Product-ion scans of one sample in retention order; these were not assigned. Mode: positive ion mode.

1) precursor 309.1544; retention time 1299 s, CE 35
Intense (> 30 %): [281.0366,245.0586]
Moderate (10–30 %): [267.0626,246.0739,203.0567,282.0654,202.1272,243.9649,209.1428,291.2123]
Faint (≤ 10 %): [266.1978,280.0274,268.0693,210.1503]

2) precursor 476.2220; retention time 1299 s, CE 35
Intense (> 30 %): [458.2310,432.3761,459.3361]
Moderate (10–30 %): [344.1835,332.7390,430.9586,181.0631,457.5539,206.9732,283.0869,453.1228,460.9667,412.8673,373.7634]

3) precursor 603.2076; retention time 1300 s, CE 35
Intense (> 30 %): [586.1047]
Faint (≤ 10 %): [506.1939,348.2432,417.2026]

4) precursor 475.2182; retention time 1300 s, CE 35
Intense (> 30 %): [209.0216,456.7922]
Moderate (10–30 %): [439.1564,438.4197,249.0329,231.0397]
Faint (≤ 10 %): [191.1873,456.0316,153.0615,226.8745,449.1992]

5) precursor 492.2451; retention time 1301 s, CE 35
Intense (> 30 %): [474.1894,181.1583,331.2505,330.3191,448.2417,483.5244,362.4100,329.2753,473.4281]
Moderate (10–30 %): [354.9655,194.9614,464.0957,363.3542,475.1057]

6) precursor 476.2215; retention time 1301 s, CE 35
Intense (> 30 %): [457.9934,461.2421,460.1606,210.0601]
Moderate (10–30 %): [430.0898,427.8660,398.8042,374.2214,447.7986,312.9399,347.2679,147.1523,459.3938,412.1393]

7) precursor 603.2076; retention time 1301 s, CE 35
Intense (> 30 %): [586.0777]
Faint (≤ 10 %): [348.1854,506.2042,417.2120]

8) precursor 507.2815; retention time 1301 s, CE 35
Intense (> 30 %): [421.1831,489.0914]
Moderate (10–30 %): [463.2274,460.9626,345.2094,484.8125]
Faint (≤ 10 %): [417.2924,445.1575,490.3567,344.2854,177.1602,403.1530,467.2213,476.0999]

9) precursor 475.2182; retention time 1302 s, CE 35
Intense (> 30 %): [209.0633,456.9983,439.0236]
Moderate (10–30 %): [456.2077,230.9447]
Faint (≤ 10 %): [438.2079,227.1424,191.0361,454.8531,153.1938,421.1055,248.8381]

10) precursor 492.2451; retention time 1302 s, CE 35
Intense (> 30 %): [474.1332,330.3213,331.2898,181.2263,411.0774,363.1339]
Moderate (10–30 %): [470.1407,329.3112,417.1309,456.2232,244.1701,483.0844,476.4764,272.0237]

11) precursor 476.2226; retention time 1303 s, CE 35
Intense (> 30 %): [458.0504,432.3323,461.4063,459.5276,273.2125]
Moderate (10–30 %): [427.3742,261.8553,444.3149,390.1348,429.6690,417.1219,413.0393,433.0359,368.1041]

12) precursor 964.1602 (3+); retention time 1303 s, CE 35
Intense (> 30 %): [928.4146,1387.7699,1034.5420,1855.7975,1062.0403]
Moderate (10–30 %): [767.3862,925.6076,1500.6019,517.8574,929.0922,1344.4830,919.6629]
Faint (≤ 10 %): [439.2764,1856.9031]

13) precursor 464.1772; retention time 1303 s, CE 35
Intense (> 30 %): [181.1260]
Faint (≤ 10 %): [446.0258,148.1135]

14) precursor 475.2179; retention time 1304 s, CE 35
Intense (> 30 %): [209.0871,456.8389]
Moderate (10–30 %): [438.9336,456.0651]
Faint (≤ 10 %): [191.2047,438.1748,230.9537,248.9680,173.1589,153.1815]

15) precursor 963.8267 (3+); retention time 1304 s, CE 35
Intense (> 30 %): [928.6109,1387.7653]
Moderate (10–30 %): [925.4907,1034.6509,1061.8669,1855.8009,919.6407,767.3414,1500.6395,517.8071,1161.9171,1034.0144]
Faint (≤ 10 %): [1344.5487,695.4035]

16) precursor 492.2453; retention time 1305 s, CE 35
Intense (> 30 %): [331.3121,474.0586,362.9540,330.3793,329.6993,312.3316]
Moderate (10–30 %): [475.0074,446.1143,243.0535,456.6720,177.0687,372.1179,181.1866,371.2880]

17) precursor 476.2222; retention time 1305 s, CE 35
Intense (> 30 %): [458.2145,457.4894,417.0830,459.3496,391.1449,432.2138,435.8606,261.9910,394.6813,430.2025,227.2862,348.8980]
Moderate (10–30 %): [228.0696,389.2799]

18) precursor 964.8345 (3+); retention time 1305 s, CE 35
Intense (> 30 %): [929.1010,928.3784,1388.0099,1034.4685,1062.1758,1388.6986]
Moderate (10–30 %): [1855.8624,925.9156,517.9769,767.4197,1500.7008,1035.6155,919.5115,1856.8542]

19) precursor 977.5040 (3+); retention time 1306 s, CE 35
Intense (> 30 %): [928.3553,929.1369,1380.2863,1075.5073,1379.6780,1855.8458,1062.0857,808.3455]
Moderate (10–30 %): [538.3226,1856.9156,1500.5547,1344.5782,1076.4910,794.1098]

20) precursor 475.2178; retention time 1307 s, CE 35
Intense (> 30 %): [209.0820,457.1567,431.2834,456.1958,438.8954]
Moderate (10–30 %): [389.0955,393.8931,415.1894,227.1301,376.8780,284.8244,343.4192,312.1715,260.9896]

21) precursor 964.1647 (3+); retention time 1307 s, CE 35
Intense (> 30 %): [928.5614,1387.8964,1034.4752,517.8190,1855.7604]
Moderate (10–30 %): [919.6417,925.5416,1061.8395,1062.5900,767.3158,1344.6471,1500.6454,1856.9550,567.4224]

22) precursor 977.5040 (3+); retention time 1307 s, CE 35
Intense (> 30 %): [1379.6095,928.3383,1075.4951,793.9427]
Moderate (10–30 %): [1062.0840,943.8928,1855.9885,538.2272,808.4475,1246.1322,1035.1941,1344.4205,945.7178,1500.4839]

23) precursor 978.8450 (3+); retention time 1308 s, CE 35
Intense (> 30 %): [928.7983,1380.4755,929.5763,1075.5413]
Moderate (10–30 %): [1076.5524,1856.8461,1062.2987,538.9867,808.4359,538.3209,794.2834,920.1432,1381.3282,1062.9534]

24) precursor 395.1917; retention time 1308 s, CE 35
Intense (> 30 %): [380.0527,378.9259,377.0109,380.8929,253.0562,322.8841,363.2328,367.0851]
Moderate (10–30 %): [351.1799,371.7209,339.1142,331.2637,365.0608,378.2209]

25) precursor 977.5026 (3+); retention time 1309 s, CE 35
Intense (> 30 %): [928.5356,1379.9120,1075.4828]
Moderate (10–30 %): [1062.0428,808.4039,538.4296,1855.7957,1344.4606,1500.5640]
Faint (≤ 10 %): [793.8854,919.7448,480.2419,1856.8127,737.3345]

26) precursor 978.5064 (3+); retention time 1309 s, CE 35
Intense (> 30 %): [1379.9840,928.4735,929.1384,1075.5338,1380.6903]
Moderate (10–30 %): [538.5405,1062.5641,1855.8175,808.4393,1076.4783,1856.7760,1344.5939,920.4763,1061.8331]

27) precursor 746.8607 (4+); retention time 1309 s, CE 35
Intense (> 30 %): [820.8868,821.5526,551.4830,942.6169,887.4072,992.7769,993.6705]
Moderate (10–30 %): [614.1846,663.8160,820.2529,914.1334,1227.5194,444.2521,1000.2949]

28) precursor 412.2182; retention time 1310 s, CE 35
Intense (> 30 %): [396.9374,325.1370,396.0681]
Moderate (10–30 %): [309.1745,381.4175,389.0630,332.7491,286.9460,398.2346,394.0122,395.0555,267.0815]
Faint (≤ 10 %): [385.3129,342.8644]

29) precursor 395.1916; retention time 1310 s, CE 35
Intense (> 30 %): [376.9666,380.0075,379.3984]
Moderate (10–30 %): [249.0750,365.0058,380.9123,367.0055,253.1171,332.9023,213.2010,331.1750]
Faint (≤ 10 %): [339.8993,336.3823,378.1721]

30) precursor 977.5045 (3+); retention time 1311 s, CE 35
Intense (> 30 %): [928.6239,1379.8978,1075.5537]
Moderate (10–30 %): [1062.1367,538.3214,808.4670,1855.7308,1344.5153,1076.5740,1856.7970]
Faint (≤ 10 %): [1500.5934,794.1369,1097.7371,919.9055]

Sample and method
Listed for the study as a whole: Allium tuberosum, Allium fistulosum x Allium tuberosum, Allium fistulosum, blank sample
Mass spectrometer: LTQ-FT (Thermo Fisher Scientific)
Sample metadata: cultivar: Nakamidori; organism: Allium fistulosum x Allium tuberosum; tissue: leaf
Dataset: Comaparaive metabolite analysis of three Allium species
